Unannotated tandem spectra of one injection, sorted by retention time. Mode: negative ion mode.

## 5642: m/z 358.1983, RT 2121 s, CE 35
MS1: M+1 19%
130.137; 20
209.093; 22
226.149; 29
227.170; 37
257.260; 148
314.214; 1000
340.263; 284

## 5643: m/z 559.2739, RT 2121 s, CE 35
429.399; 64
430.344; 31
511.435; 81
514.440; 42
523.325; 42
524.346; 29
528.591; 94
537.346; 38
540.631; 135
541.356; 1000

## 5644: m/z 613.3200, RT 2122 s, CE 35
227.098; 232
298.283; 121
355.341; 137
429.412; 87
565.333; 234
569.429; 83
577.205; 60
583.447; 201
594.466; 122
595.338; 1000

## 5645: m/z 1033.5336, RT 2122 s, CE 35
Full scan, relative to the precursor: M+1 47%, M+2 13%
605.422; 384
606.375; 589
607.389; 183
850.511; 77
879.566; 98
897.502; 55
998.526; 139
999.474; 108
1016.551; 1000
1017.515; 645

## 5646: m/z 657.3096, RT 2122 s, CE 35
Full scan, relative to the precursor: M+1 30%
369.312; 56
449.300; 88
577.340; 107
595.318; 994
612.694; 85
613.467; 872
621.344; 66
626.450; 50
638.351; 135
639.335; 1000

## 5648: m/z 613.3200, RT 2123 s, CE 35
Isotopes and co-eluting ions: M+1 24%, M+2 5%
227.140; 295
298.302; 148
355.296; 171
367.217; 77
429.321; 120
565.396; 308
569.456; 100
583.382; 303
594.427; 102
595.327; 1000

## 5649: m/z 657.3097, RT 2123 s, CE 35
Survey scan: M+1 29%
369.257; 58
413.402; 53
449.291; 87
577.342; 110
595.353; 1000
612.713; 101
613.375; 844
621.430; 44
638.617; 199
639.351; 830

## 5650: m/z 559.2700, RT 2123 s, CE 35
429.335; 78
430.400; 43
511.375; 83
514.483; 45
523.312; 29
528.597; 105
529.513; 24
537.338; 59
537.979; 24
541.294; 1000

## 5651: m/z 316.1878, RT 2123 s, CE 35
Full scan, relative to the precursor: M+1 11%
125.999; 31
130.059; 493
167.097; 50
185.037; 161
242.305; 64
286.305; 1000
298.193; 152

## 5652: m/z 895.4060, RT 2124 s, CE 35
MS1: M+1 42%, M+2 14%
547.444; 20
833.452; 41
851.587; 33
877.420; 1000

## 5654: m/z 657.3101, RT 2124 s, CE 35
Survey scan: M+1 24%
369.262; 49
413.213; 45
449.352; 68
528.314; 20
577.266; 108
595.337; 1000
613.317; 914
621.255; 33
639.299; 999

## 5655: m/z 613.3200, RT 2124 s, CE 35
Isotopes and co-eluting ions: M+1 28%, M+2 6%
227.147; 292
298.319; 123
355.230; 166
367.197; 116
429.343; 99
565.372; 334
577.272; 88
583.418; 260
594.658; 124
595.363; 1000

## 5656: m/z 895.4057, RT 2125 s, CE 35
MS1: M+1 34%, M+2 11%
833.476; 24
877.449; 1000

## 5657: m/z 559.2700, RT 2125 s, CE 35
429.349; 90
430.327; 44
511.338; 76
514.373; 39
523.306; 30
528.568; 127
537.528; 117
540.516; 80
541.357; 1000
550.688; 29

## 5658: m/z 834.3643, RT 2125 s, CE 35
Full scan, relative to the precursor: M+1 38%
364.264; 26
451.300; 41
815.622; 317
816.430; 1000

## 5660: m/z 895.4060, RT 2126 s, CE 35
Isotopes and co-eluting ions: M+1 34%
833.432; 26
859.396; 20
877.395; 1000

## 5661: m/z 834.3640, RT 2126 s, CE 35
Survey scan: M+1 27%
451.194; 47
815.629; 255
816.369; 1000

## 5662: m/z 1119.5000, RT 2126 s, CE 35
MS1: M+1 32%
536.332; 133
648.326; 136
666.436; 112
1040.385; 139
1057.447; 975
1058.485; 188
1075.418; 1000
1100.662; 218
1101.430; 515
1102.405; 665

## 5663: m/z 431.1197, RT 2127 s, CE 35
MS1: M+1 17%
248.839; 89
266.146; 141
315.278; 131
331.052; 182
345.222; 103
400.339; 1000
401.426; 148
412.260; 592
413.351; 209
414.288; 304

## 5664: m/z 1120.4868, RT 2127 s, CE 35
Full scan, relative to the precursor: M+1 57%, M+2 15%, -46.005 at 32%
1057.869; 90
1058.477; 266
1059.447; 261
1076.410; 402
1077.581; 122
1084.489; 69
1085.439; 101
1102.479; 1000
1103.430; 801
1104.533; 122

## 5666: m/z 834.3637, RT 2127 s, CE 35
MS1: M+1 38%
451.338; 35
815.661; 201
816.382; 1000

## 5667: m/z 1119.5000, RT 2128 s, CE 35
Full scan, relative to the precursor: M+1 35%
520.245; 123
634.337; 99
666.379; 127
710.519; 83
1057.435; 730
1058.364; 157
1075.548; 1000
1100.653; 182
1101.443; 537
1102.421; 436

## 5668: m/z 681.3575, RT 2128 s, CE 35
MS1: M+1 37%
325.350; 57
439.357; 428
451.333; 73
469.330; 1000
566.370; 649
636.426; 118
637.413; 46
650.407; 79
662.367; 196
663.344; 124

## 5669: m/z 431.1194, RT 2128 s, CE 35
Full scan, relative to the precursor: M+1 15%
244.266; 86
268.063; 273
269.062; 260
315.157; 150
331.108; 53
343.222; 54
387.446; 121
400.298; 1000
412.327; 303
413.243; 86

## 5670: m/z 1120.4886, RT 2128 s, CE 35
1058.384; 367
1059.410; 249
1075.687; 57
1076.521; 372
1077.600; 124
1084.474; 80
1085.486; 127
1102.450; 1000
1103.423; 990
1104.543; 129

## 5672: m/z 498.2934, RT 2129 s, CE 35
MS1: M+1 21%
397.397; 39
454.332; 1000

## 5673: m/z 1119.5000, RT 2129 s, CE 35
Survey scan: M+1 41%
520.418; 171
536.360; 167
648.335; 105
1040.524; 102
1057.497; 1000
1058.451; 127
1074.910; 116
1075.550; 822
1101.349; 607
1102.474; 522

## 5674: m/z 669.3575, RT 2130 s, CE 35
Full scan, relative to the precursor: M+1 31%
396.386; 626
426.305; 613
493.335; 269
523.308; 632
626.403; 293
639.440; 1000
640.416; 408
651.420; 388
652.394; 810
653.425; 221

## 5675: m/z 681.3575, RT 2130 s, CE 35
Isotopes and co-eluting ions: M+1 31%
325.365; 61
439.347; 421
451.396; 55
469.374; 1000
536.460; 42
566.417; 756
636.392; 72
650.409; 81
662.393; 234
663.379; 142

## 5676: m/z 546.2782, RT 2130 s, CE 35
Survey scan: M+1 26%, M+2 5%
329.253; 27
417.270; 34
427.207; 113
484.284; 42
501.364; 28
502.262; 57
528.254; 1000

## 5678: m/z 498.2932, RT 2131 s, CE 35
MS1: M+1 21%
397.402; 39
454.330; 1000

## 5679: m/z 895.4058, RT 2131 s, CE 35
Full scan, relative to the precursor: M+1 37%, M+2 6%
834.484; 41
852.567; 29
860.350; 21
877.570; 553
878.441; 1000

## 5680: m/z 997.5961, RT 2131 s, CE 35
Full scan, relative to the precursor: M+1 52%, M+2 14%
777.449; 38
868.614; 40
953.701; 32
954.669; 47
962.252; 49
967.245; 34
968.510; 1000
979.859; 234
980.494; 649
981.411; 61

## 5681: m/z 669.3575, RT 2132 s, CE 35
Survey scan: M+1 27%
396.365; 663
426.312; 576
493.295; 305
523.314; 584
626.428; 202
639.452; 1000
640.485; 365
651.370; 351
652.383; 713
653.377; 208

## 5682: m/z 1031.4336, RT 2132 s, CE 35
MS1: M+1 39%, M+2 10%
599.436; 31
648.481; 46
713.309; 24
728.422; 109
842.543; 172
860.417; 267
884.355; 195
902.630; 138
995.458; 51
1013.465; 1000

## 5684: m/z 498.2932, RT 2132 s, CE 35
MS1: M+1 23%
397.421; 38
454.324; 1000

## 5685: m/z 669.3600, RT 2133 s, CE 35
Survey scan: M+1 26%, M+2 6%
396.379; 789
408.339; 102
426.273; 622
493.316; 330
523.442; 491
621.382; 212
638.905; 107
639.524; 1000
651.377; 372
652.473; 551

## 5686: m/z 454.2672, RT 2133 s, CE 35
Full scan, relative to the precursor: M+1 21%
171.098; 952
195.098; 126
200.082; 1000
270.016; 76
295.314; 109
300.270; 243
339.311; 75
341.314; 126
410.319; 319
436.396; 98

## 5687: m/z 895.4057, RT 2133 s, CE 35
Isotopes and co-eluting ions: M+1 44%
547.237; 21
680.357; 24
758.488; 20
834.393; 29
852.355; 35
860.452; 25
877.419; 670
878.458; 1000

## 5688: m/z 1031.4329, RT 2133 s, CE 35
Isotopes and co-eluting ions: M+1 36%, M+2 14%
648.380; 21
728.311; 100
731.549; 26
842.497; 265
860.474; 158
884.501; 160
902.587; 142
995.481; 56
1012.126; 20
1013.458; 1000

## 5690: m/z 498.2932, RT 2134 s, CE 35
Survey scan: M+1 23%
397.331; 44
454.388; 1000
455.355; 539

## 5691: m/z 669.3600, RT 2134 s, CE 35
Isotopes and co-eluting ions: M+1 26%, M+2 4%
396.308; 664
408.370; 99
426.259; 542
493.303; 258
505.395; 69
523.299; 530
621.360; 173
639.481; 1000
651.423; 375
652.383; 490

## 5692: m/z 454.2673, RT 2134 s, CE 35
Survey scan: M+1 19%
171.100; 1000
195.080; 83
200.108; 762
238.227; 74
270.283; 63
295.259; 66
300.199; 187
339.251; 81
341.280; 99
410.332; 277

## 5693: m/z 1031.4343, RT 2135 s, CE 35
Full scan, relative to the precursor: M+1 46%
713.362; 31
728.461; 65
746.362; 25
842.369; 177
860.492; 167
884.481; 138
902.466; 126
995.424; 28
1013.437; 1000
1014.307; 37

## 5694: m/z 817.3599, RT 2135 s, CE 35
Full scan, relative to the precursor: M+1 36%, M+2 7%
541.428; 296
559.421; 39
652.396; 35
670.399; 110
763.417; 38
781.343; 163
799.349; 1000

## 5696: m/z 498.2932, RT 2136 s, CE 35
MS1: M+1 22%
397.413; 46
454.354; 1000
455.343; 300

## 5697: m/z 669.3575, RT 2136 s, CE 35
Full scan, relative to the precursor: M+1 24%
396.297; 803
408.390; 129
426.261; 586
493.376; 314
523.293; 651
621.395; 181
638.901; 128
639.526; 1000
651.425; 389
652.452; 621

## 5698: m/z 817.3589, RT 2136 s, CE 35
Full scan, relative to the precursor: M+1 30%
511.395; 31
541.378; 305
559.438; 32
652.483; 25
670.451; 113
763.307; 33
769.516; 21
781.467; 205
798.838; 118
799.445; 1000

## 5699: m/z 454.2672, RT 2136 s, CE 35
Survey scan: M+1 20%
171.114; 1000
195.107; 100
200.101; 997
238.285; 71
295.248; 78
300.319; 160
339.346; 89
341.292; 100
410.291; 235
436.379; 69

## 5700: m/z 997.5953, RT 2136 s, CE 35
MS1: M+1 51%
870.702; 26
884.551; 37
927.473; 44
951.721; 25
955.457; 81
957.398; 31
963.498; 91
969.464; 837
981.466; 1000
982.690; 33

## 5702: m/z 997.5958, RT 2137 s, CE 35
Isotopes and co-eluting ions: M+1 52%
552.237; 123
837.473; 97
867.467; 616
868.512; 246
952.520; 105
953.571; 99
966.491; 214
967.499; 141
978.481; 620
979.426; 1000

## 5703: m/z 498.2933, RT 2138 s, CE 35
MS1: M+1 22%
397.389; 49
454.376; 1000
455.328; 549

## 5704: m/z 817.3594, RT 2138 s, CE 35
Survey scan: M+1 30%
511.354; 21
541.335; 326
559.467; 32
652.443; 35
670.494; 136
686.348; 21
781.342; 197
798.731; 71
799.427; 1000

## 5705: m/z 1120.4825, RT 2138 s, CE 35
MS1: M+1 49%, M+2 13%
519.407; 25
808.547; 26
1040.569; 50
1041.523; 64
1058.644; 81
1059.558; 99
1084.301; 125
1085.516; 101
1102.466; 666
1103.469; 1000

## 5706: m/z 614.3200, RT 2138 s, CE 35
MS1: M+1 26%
227.161; 42
369.248; 24
409.289; 121
552.423; 21
565.372; 33
570.466; 30
583.433; 28
595.543; 268
596.379; 1000

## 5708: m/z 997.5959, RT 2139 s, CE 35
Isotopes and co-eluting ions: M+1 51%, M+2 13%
552.416; 50
867.528; 194
868.555; 168
952.496; 64
953.603; 117
961.361; 59
966.498; 158
967.542; 91
978.472; 642
979.424; 1000

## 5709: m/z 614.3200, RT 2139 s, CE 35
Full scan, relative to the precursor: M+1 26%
227.151; 34
369.371; 23
409.308; 93
565.381; 36
570.483; 29
583.427; 23
595.457; 195
596.350; 1000

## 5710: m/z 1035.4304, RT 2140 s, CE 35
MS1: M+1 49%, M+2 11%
432.291; 98
486.260; 65
530.345; 145
987.488; 114
999.625; 103
1000.314; 135
1005.441; 92
1016.720; 212
1017.455; 1000
1018.399; 486

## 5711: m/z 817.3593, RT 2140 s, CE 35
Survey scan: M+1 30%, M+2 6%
541.374; 284
542.413; 111
559.360; 27
652.375; 29
670.470; 104
671.416; 45
781.362; 177
782.398; 85
799.422; 1000
800.415; 455

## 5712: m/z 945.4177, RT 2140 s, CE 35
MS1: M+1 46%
541.407; 167
559.336; 27
652.323; 55
670.461; 209
799.350; 48
909.452; 144
910.498; 114
926.918; 328
927.663; 1000
928.491; 980

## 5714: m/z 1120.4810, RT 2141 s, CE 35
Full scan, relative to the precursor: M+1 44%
808.465; 28
1040.187; 39
1057.771; 30
1058.450; 94
1075.585; 50
1076.491; 30
1084.403; 84
1085.229; 30
1102.379; 1000
1103.572; 25

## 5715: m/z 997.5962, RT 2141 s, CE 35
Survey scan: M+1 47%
552.179; 93
867.464; 71
868.503; 120
935.497; 77
952.595; 65
953.548; 150
961.396; 63
967.524; 84
978.676; 343
979.477; 1000

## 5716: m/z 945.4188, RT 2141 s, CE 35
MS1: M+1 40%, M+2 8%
541.365; 110
652.445; 30
670.440; 185
799.357; 41
901.557; 24
909.422; 152
910.529; 149
927.364; 970
928.427; 1000

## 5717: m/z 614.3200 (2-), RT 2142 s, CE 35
227.147; 62
355.239; 26
409.330; 91
565.418; 50
569.448; 26
570.490; 33
583.502; 32
584.406; 21
595.337; 188
596.330; 1000

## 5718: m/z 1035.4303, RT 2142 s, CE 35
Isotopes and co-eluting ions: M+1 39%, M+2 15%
432.374; 62
511.996; 60
530.366; 215
987.520; 98
999.488; 177
1000.501; 133
1005.257; 102
1016.517; 124
1017.431; 1000
1018.543; 531

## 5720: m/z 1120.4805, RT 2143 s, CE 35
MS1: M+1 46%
1040.445; 71
1057.491; 48
1058.488; 148
1075.435; 45
1076.560; 43
1084.428; 104
1085.400; 38
1101.741; 179
1102.473; 1000
1103.397; 77

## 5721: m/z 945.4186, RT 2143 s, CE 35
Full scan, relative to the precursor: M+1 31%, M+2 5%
541.392; 143
559.469; 23
652.538; 39
670.358; 205
799.521; 37
909.367; 186
910.467; 81
926.687; 114
927.430; 818
928.459; 1000

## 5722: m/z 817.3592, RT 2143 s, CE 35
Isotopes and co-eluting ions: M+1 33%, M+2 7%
541.347; 290
542.408; 111
559.407; 27
652.392; 24
670.469; 102
671.542; 42
781.376; 161
782.355; 115
799.421; 1000
800.398; 578

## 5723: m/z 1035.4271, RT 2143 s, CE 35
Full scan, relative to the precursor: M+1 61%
432.389; 65
512.250; 64
530.356; 197
987.422; 75
999.403; 194
1000.385; 175
1005.464; 88
1016.698; 130
1017.399; 1000
1018.446; 430

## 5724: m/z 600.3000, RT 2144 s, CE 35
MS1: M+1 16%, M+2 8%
454.413; 123
469.223; 22
538.441; 23
555.451; 37
556.459; 26
564.341; 76
565.393; 26
581.614; 147
582.382; 1000
583.359; 144

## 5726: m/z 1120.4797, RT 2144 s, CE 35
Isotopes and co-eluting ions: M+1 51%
710.301; 39
808.323; 39
1040.346; 69
1057.415; 51
1058.452; 181
1075.544; 60
1076.477; 56
1084.357; 167
1101.833; 234
1102.468; 1000

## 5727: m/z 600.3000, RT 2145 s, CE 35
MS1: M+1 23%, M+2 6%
397.302; 23
454.314; 126
555.360; 22
556.313; 21
564.387; 88
565.325; 31
581.586; 157
582.388; 1000
583.388; 151

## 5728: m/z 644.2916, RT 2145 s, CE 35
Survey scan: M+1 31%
494.332; 30
512.357; 43
608.380; 86
609.382; 50
613.429; 44
614.557; 22
625.606; 124
626.381; 1000
627.290; 57

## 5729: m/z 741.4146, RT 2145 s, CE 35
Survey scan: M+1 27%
649.568; 48
654.522; 95
681.553; 163
693.446; 142
711.460; 1000
712.599; 56
723.464; 356
724.543; 29

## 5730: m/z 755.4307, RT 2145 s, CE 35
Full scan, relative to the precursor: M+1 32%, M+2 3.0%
539.519; 31
636.532; 25
654.531; 96
675.559; 47
693.452; 458
711.416; 1000
719.610; 25
737.415; 471

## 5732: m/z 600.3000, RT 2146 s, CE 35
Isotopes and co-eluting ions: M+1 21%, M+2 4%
454.296; 129
555.419; 23
564.372; 69
565.339; 23
582.339; 1000
583.339; 116

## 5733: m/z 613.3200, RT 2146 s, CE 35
227.181; 333
298.338; 156
355.322; 191
367.269; 112
565.341; 331
568.367; 156
569.474; 156
583.423; 315
594.490; 424
595.377; 1000

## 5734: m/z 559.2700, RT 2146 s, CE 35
428.336; 23
430.350; 24
511.395; 76
523.399; 31
528.778; 33
529.460; 24
541.289; 1000

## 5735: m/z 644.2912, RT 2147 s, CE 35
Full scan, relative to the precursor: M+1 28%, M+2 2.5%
494.305; 32
512.378; 42
608.368; 79
609.423; 35
613.455; 36
614.449; 24
626.283; 1000
627.347; 75

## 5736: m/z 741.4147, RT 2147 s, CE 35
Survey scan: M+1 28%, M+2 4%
529.316; 21
649.554; 50
654.545; 75
667.463; 41
681.626; 185
693.456; 151
711.481; 1000
723.460; 383
724.390; 22

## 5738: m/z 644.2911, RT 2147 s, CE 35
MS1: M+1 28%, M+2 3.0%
494.332; 47
512.245; 51
608.352; 88
609.439; 39
613.366; 39
614.447; 27
625.656; 116
626.382; 1000
627.293; 83

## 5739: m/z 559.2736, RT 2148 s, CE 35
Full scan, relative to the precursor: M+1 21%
428.294; 22
430.458; 23
511.404; 85
523.378; 35
529.185; 62
541.337; 1000

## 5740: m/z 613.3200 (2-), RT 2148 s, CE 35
227.118; 333
298.334; 112
355.249; 169
367.264; 105
565.408; 368
568.307; 171
569.375; 199
583.417; 322
594.536; 365
595.351; 1000

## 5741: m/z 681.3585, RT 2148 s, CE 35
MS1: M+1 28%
370.326; 25
439.395; 382
451.337; 66
469.356; 1000
536.316; 50
566.405; 711
662.324; 83
663.379; 75

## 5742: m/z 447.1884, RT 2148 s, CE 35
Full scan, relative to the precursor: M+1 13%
185.090; 27
261.172; 39
314.370; 22
315.248; 27
318.277; 52
332.220; 474
412.183; 1000
428.204; 69
429.224; 575
430.239; 490

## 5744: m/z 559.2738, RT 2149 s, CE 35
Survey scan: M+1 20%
428.308; 26
430.438; 23
511.342; 88
523.315; 29
528.787; 22
529.406; 37
541.318; 1000

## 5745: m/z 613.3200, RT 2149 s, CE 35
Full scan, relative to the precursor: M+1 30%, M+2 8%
227.105; 304
298.315; 128
355.339; 166
367.307; 102
565.341; 400
568.344; 229
569.431; 220
583.461; 240
594.502; 279
595.356; 1000

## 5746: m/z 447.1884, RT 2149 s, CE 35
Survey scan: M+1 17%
185.132; 33
261.068; 49
315.206; 28
317.248; 33
318.211; 41
332.179; 441
412.271; 1000
428.366; 83
429.282; 657
430.244; 489

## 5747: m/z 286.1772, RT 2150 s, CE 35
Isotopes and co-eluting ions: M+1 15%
129.994; 1000
155.050; 125
242.240; 364

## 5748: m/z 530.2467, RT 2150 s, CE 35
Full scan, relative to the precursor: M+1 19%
309.265; 39
468.346; 29
485.430; 42
486.454; 76
494.282; 136
511.530; 368
512.310; 1000

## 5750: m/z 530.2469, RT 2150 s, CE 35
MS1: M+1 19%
309.317; 23
429.356; 21
468.200; 42
485.403; 44
486.485; 62
494.334; 114
511.339; 213
512.280; 1000

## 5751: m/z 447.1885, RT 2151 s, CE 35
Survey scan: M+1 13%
185.013; 36
261.203; 35
315.129; 28
317.020; 35
318.220; 61
332.201; 519
412.187; 1000
428.369; 110
429.256; 658
430.318; 517

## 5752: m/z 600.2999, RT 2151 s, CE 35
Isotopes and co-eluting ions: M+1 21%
397.304; 21
454.329; 160
455.418; 34
564.411; 68
565.453; 59
582.379; 1000
583.351; 604
584.383; 47

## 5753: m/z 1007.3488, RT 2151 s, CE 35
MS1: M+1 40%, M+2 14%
336.911; 252
483.448; 421
861.385; 949
918.398; 268
944.750; 257
962.565; 991
963.619; 655
976.717; 200
988.547; 651
989.466; 1000

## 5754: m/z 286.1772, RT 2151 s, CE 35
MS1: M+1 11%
130.002; 1000
155.069; 121
242.170; 436
268.165; 21

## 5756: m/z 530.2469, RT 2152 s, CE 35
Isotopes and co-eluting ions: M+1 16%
309.188; 30
468.323; 50
485.451; 43
486.475; 61
494.332; 118
511.616; 261
512.328; 1000

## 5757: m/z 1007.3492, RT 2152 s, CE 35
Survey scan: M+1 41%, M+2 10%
483.471; 250
861.289; 1000
877.811; 188
918.468; 104
962.515; 902
963.573; 412
971.583; 146
977.542; 159
988.920; 619
989.538; 231

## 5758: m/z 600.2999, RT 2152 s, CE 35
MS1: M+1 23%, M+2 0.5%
397.269; 22
454.357; 132
455.373; 33
469.266; 22
564.368; 74
565.371; 60
582.416; 1000
583.341; 550
584.341; 45

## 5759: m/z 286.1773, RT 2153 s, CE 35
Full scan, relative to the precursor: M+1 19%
129.955; 1000
155.046; 135
229.169; 24
242.255; 441

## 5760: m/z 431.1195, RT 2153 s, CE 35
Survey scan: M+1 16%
268.073; 1000
269.017; 612
301.321; 183
329.247; 106
342.406; 106
368.309; 119
387.334; 405
400.273; 384
412.319; 712
413.270; 143

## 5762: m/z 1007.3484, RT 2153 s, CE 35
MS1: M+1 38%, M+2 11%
483.281; 106
769.329; 65
861.332; 1000
918.458; 125
961.833; 217
962.522; 822
963.588; 232
977.622; 89
988.523; 227
989.472; 497

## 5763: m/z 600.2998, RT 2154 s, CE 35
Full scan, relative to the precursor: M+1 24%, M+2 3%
397.261; 23
454.341; 129
455.361; 32
556.433; 22
564.390; 77
565.405; 69
582.437; 1000
583.375; 543
584.316; 52
592.603; 23

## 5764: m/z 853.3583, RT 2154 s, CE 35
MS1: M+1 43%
448.327; 31
466.334; 326
484.422; 52
595.358; 393
613.442; 31
662.352; 40
706.371; 414
724.389; 974
817.509; 35
835.339; 1000

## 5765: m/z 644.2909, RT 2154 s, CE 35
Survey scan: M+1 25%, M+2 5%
512.302; 53
513.329; 50
530.357; 32
608.396; 70
609.362; 114
610.332; 66
614.417; 48
626.377; 1000
627.322; 940
628.470; 75

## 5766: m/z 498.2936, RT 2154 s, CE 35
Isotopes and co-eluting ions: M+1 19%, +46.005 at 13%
397.328; 33
454.320; 1000
480.286; 50
481.447; 65

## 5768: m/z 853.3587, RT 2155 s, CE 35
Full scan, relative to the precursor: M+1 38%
466.385; 341
484.333; 39
496.323; 33
595.387; 321
613.378; 40
706.343; 363
720.518; 26
724.373; 1000
834.675; 117
835.396; 840

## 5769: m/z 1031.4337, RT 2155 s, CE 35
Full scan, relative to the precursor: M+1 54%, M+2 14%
648.366; 50
728.374; 92
746.215; 39
842.386; 230
860.434; 219
884.372; 146
902.493; 108
995.531; 72
1012.850; 142
1013.473; 1000

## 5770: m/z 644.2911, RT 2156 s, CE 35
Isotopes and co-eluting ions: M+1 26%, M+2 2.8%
494.366; 33
512.398; 46
513.374; 29
608.402; 66
609.373; 87
610.380; 39
614.412; 41
626.378; 1000
627.347; 559
628.373; 46

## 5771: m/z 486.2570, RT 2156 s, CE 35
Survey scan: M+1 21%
240.169; 86
241.191; 99
258.262; 106
337.264; 119
355.180; 155
357.274; 855
442.374; 126
456.356; 93
468.283; 1000
469.318; 325

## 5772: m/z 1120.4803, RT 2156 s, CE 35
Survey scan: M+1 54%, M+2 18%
898.588; 20
932.483; 32
1041.478; 33
1059.504; 83
1060.588; 27
1077.450; 23
1085.477; 77
1086.547; 31
1103.467; 1000
1104.498; 250

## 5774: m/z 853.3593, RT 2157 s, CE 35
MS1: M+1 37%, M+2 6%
448.337; 43
466.345; 300
484.420; 43
577.505; 45
595.362; 429
613.335; 39
706.473; 375
724.408; 1000
834.550; 86
835.536; 889

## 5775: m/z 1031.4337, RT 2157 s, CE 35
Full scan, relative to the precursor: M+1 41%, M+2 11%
648.397; 48
713.321; 27
728.420; 74
769.479; 22
842.420; 218
860.484; 224
884.354; 141
902.504; 121
995.515; 50
1013.436; 1000

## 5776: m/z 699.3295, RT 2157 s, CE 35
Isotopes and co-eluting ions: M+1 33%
251.174; 182
497.475; 173
597.404; 138
636.464; 265
637.372; 150
654.471; 1000
655.451; 473
663.305; 143
680.412; 372
681.404; 524

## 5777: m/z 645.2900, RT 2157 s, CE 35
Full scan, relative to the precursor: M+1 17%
512.366; 41
513.296; 29
530.456; 29
608.375; 68
609.401; 74
610.356; 47
614.392; 38
626.354; 1000
627.331; 492
628.415; 37

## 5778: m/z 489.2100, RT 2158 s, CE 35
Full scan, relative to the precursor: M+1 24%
227.103; 120
261.139; 1000
358.232; 82
444.323; 47
455.308; 24
470.323; 70
471.233; 98
472.354; 214

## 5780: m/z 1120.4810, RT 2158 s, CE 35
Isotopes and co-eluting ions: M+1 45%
1040.554; 46
1041.578; 23
1058.438; 88
1059.389; 59
1076.545; 22
1084.429; 66
1085.349; 67
1102.426; 1000
1103.475; 607

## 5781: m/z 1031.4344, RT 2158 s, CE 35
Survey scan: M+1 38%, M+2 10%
648.431; 32
713.435; 42
728.419; 79
746.335; 28
842.387; 197
860.480; 188
884.356; 155
902.463; 92
995.374; 54
1013.372; 1000

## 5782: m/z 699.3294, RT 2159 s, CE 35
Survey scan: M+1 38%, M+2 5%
251.259; 250
497.421; 204
597.497; 140
636.476; 285
637.558; 154
654.512; 1000
655.516; 418
663.418; 179
680.427; 320
681.382; 511

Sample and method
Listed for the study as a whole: food metagenome, blank sample
Mass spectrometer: LTQ-FT (Thermo Fisher Scientific)
This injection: organism: food metagenome; food: Natto
Data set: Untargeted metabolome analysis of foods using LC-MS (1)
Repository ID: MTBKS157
